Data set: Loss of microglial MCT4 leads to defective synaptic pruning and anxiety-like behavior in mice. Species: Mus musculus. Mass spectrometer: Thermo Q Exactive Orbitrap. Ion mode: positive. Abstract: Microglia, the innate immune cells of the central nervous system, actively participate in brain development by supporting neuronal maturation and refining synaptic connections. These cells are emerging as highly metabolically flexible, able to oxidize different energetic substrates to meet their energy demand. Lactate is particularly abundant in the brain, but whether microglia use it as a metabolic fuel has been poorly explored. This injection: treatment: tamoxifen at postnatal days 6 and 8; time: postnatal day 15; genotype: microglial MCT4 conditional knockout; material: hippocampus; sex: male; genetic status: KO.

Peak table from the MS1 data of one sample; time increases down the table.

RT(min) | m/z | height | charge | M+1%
1.65 | 224.128 | 3.3e5 | - | -
1.65 | 154.984 | 1.4e5 | - | -
1.65 | 198.037 | 8.1e4 | - | -
1.65 | 271.001 | 4.0e4 | - | -
1.65 | 125.972 | 3.3e4 | - | -
1.65 | 112.520 | 3.2e4 | - | -
1.65 | 148.532 | 2.7e4 | - | -
1.66 | 242.100 | 1.7e5 | - | -
1.66 | 215.016 | 1.4e5 | - | -
1.66 | 287.980 | 1.0e5 | - | -
1.66 | 202.108 | 2.9e4 | - | -
1.66 | 158.036 | 6.5e4 | - | -
1.67 | 100.011 | 3.4e5 | - | -
1.67 | 305.098 | 1.6e5 | - | -
1.67 | 322.077 | 1.1e5 | - | -
1.67 | 327.080 | 8.3e4 | - | -
1.67 | 90.529 | 6.3e4 | - | -
1.67 | 344.059 | 5.1e4 | - | -
1.67 | 173.985 | 5.0e4 | - | -
1.67 | 150.049 | 4.7e4 | - | -
1.67 | 157.021 | 4.3e4 | - | -
1.67 | 211.132 | 4.0e4 | - | -
1.67 | 235.031 | 3.0e4 | - | -
1.67 | 210.061 | 2.9e4 | - | -
1.68 | 384.115 | 1.9e5 | - | -
1.68 | 226.016 | 4.6e4 | - | -
1.68 | 182.962 | 4.3e4 | - | -
1.68 | 131.969 | 3.9e4 | - | -
1.68 | 72.045 | 3.2e4 | - | -
1.69 | 170.985 | 3.4e5 | - | -
1.69 | 72.937 | 2.6e5 | - | -
1.69 | 112.967 | 1.8e5 | - | -
1.69 | 247.167 | 1.8e5 | - | -
1.69 | 117.960 | 1.5e5 | - | -
1.69 | 182.977 | 1.0e5 | - | -
1.69 | 140.068 | 8.2e4 | - | -
1.69 | 112.519 | 7.2e4 | - | -
1.69 | 355.876 | 6.4e4 | - | -
1.69 | 173.078 | 6.3e4 | - | -
1.69 | 608.089 | 5.8e4 | - | -
